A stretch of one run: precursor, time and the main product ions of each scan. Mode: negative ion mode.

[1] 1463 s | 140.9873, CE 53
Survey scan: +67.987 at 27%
	60.6942; 98
	88.6915; 100

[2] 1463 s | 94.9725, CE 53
	61.2242; 84
	61.5421; 100
	62.6717; 85
	63.2815; 99
	71.6577; 91
	81.0516; 100

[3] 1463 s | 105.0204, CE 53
	59.0137; 100
	66.3276; 10
	73.2001; 10
	93.8089; 10

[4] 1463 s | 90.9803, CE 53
	53.3167; 100

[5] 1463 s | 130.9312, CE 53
	61.9385; 39
	61.9883; 77
	86.9409; 100
	88.0030; 39

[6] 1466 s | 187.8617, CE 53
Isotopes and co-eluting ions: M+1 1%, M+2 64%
	61.9884; 100
	91.9905; 2
	141.8694; 53
	159.8800; 36
	187.8623; 6

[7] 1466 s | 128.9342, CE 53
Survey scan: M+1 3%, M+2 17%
	80.9909; 8
	84.9437; 100
	91.9927; 12
	100.8598; 7

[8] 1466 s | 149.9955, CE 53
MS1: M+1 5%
	51.5694; 50
	59.2396; 47
	91.9904; 100
	104.5455; 70
	105.3189; 59
	118.6317; 55
	128.8828; 74
	149.9956; 85

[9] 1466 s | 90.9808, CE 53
	52.8971; 79
	53.2600; 81
	59.5817; 98
	59.8768; 84
	75.4242; 100
	77.7333; 91
	89.2374; 95

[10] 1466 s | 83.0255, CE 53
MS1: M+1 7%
	56.7103; 7
	58.8368; 7
	80.2710; 7
	83.0256; 100

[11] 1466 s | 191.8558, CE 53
	61.9883; 100
	76.8938; 13
	91.9903; 14
	145.8639; 35
	163.8746; 25

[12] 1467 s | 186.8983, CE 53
	61.9883; 100
	78.1125; 6
	91.9891; 9
	91.9939; 8
	122.8955; 33

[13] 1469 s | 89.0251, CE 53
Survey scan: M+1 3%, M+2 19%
	57.0452; 3
	69.8562; 3
	89.0251; 100

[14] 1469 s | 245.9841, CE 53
	61.9883; 100
	91.9220; 2

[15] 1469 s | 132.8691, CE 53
	50.0167; 3
	50.9156; 3
	56.9515; 3
	60.8876; 3
	68.9958; 33
	91.9919; 8
	115.8800; 4
	132.8692; 100

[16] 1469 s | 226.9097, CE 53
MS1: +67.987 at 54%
	61.9883; 100
	89.9264; 58
	90.9342; 29
	155.9401; 9

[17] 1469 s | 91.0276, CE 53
	61.5257; 72
	61.6897; 100
	67.6287; 87
	80.1971; 91
	87.8912; 88

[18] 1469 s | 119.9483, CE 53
	60.3621; 6
	61.2413; 6
	61.9883; 100
	68.6507; 7
	80.2007; 6
	93.3746; 7
	106.8028; 8

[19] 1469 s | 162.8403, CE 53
	60.0268; 25
	61.9884; 99
	65.0702; 23
	66.0556; 23
	91.9911; 38
	118.9943; 74
	162.8406; 100

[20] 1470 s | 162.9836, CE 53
	61.9059; 27
	61.9883; 100
	76.9370; 27
	118.9940; 62
	122.0450; 30

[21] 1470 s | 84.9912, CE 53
	50.2889; 13
	70.4392; 13
	73.8235; 15
	84.9915; 100

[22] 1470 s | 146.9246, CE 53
	61.9884; 100

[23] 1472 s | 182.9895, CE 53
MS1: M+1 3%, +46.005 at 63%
	68.9959; 100
	112.9871; 27

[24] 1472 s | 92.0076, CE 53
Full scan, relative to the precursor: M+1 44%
	52.3349; 100
	62.6921; 89
	65.7953; 98
	66.5829; 80
	72.3649; 87
	76.3137; 95

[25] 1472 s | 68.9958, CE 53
	63.3355; 100

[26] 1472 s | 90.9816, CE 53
	74.2067; 97
	76.8356; 94
	87.3435; 100

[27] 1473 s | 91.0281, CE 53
	90.1374; 100

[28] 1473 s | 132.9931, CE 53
	68.9958; 100
	112.9867; 15
	127.1181; 12

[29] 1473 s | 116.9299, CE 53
	59.0138; 25
	90.0410; 16
	99.9267; 100
	116.9298; 49

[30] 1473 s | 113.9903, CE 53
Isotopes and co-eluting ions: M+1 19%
	60.9063; 19
	68.9959; 100
	69.9993; 90
	71.0527; 20
	91.9905; 36

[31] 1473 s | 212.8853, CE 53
	61.9883; 100
	68.9960; 15
	91.9903; 28
	120.9001; 82

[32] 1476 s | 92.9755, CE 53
	54.6382; 67
	63.4853; 61
	65.0147; 100
	91.2896; 66

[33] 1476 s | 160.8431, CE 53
	68.9311; 16
	77.8800; 19
	104.1321; 19
	157.8164; 18
	160.8432; 100

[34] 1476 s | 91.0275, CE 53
	60.3968; 87
	67.0393; 98
	74.9613; 100

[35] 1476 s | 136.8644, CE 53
	73.9148; 11
	91.9929; 12
	93.0356; 30
	102.0435; 13
	117.1048; 13
	136.8642; 100

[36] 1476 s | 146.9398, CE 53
	61.9884; 100

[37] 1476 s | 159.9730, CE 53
	61.9883; 100
	91.9921; 7
	141.8694; 10

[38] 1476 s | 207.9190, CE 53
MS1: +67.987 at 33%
	57.9066; 8
	61.9883; 100
	69.0099; 8
	91.9901; 18
	132.9294; 9
	133.1138; 8
	151.0939; 9
	160.8695; 9
	188.0486; 9

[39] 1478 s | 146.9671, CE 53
	61.9884; 100

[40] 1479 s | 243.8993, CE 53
	61.9883; 100
	89.9265; 4
	197.9068; 2
	243.8994; 4

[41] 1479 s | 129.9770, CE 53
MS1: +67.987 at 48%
	51.1035; 2
	61.9883; 100

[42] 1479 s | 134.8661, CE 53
	89.0251; 5
	91.9905; 5
	95.0432; 4
	134.8668; 100

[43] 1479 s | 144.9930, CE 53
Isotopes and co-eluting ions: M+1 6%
	61.9379; 17
	67.0658; 17
	78.9660; 31
	80.9962; 100
	91.9936; 23
	98.9730; 41

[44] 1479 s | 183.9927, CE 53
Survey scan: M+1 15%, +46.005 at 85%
	50.0647; 6
	68.9959; 100
	69.9992; 54
	78.9461; 7
	112.9870; 12
	113.8492; 6
	113.9906; 25

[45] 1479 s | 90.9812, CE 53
	64.3622; 82
	73.6213; 100
	88.2886; 89

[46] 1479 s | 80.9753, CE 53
	61.7630; 91
	64.8134; 100
	71.1294; 92
	71.9423; 97

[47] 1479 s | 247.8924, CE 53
	61.9883; 100
	63.9926; 9
	67.8878; 6
	91.9902; 17

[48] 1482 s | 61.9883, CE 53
	61.9883; 100

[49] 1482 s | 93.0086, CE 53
	54.9256; 44
	65.0145; 55
	93.0103; 100

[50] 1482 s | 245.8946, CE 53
	61.9884; 100

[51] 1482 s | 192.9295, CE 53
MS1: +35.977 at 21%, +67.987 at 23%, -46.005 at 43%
	52.0156; 23
	54.0322; 19
	61.9883; 20
	89.9267; 58
	90.9343; 100
	91.9889; 26
	91.9937; 24

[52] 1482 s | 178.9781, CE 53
	54.8008; 6
	62.6907; 7
	73.9644; 7
	81.7328; 6
	84.9912; 100
	109.7413; 8
	130.1838; 7
	147.2780; 8
	174.9727; 7

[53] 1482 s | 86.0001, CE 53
	52.9582; 13
	56.3728; 16
	57.7499; 18
	63.2441; 17
	67.2141; 17
	70.1964; 17
	71.0060; 16
	80.6303; 18
	86.0002; 100

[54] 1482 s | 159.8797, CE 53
	61.9883; 100
	91.9915; 5
	141.8693; 12
	159.8801; 11

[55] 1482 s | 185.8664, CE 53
	61.9883; 100
	91.9913; 22
	99.9538; 17
	116.0219; 18
	139.8745; 52
	157.8844; 31

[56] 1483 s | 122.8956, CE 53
	50.9386; 58
	64.9101; 75
	86.9342; 81
	89.0087; 76
	91.9895; 84
	122.8955; 100

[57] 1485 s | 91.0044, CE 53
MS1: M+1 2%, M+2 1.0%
	51.4627; 100
	55.4886; 100
	67.4747; 85
	70.1418; 93
	89.1711; 94

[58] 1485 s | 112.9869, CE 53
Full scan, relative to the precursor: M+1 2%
	68.9958; 100
	112.9870; 4

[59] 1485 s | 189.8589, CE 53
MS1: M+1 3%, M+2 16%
	61.9883; 100
	91.9901; 3
	106.9503; 2
	143.8663; 57
	161.8770; 42
	189.8597; 6

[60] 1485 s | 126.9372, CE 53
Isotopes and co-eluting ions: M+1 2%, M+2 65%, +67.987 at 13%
	82.9466; 100
	126.9374; 5

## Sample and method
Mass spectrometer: Thermo Q Exactive Orbitrap
This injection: run type: blank
Dataset: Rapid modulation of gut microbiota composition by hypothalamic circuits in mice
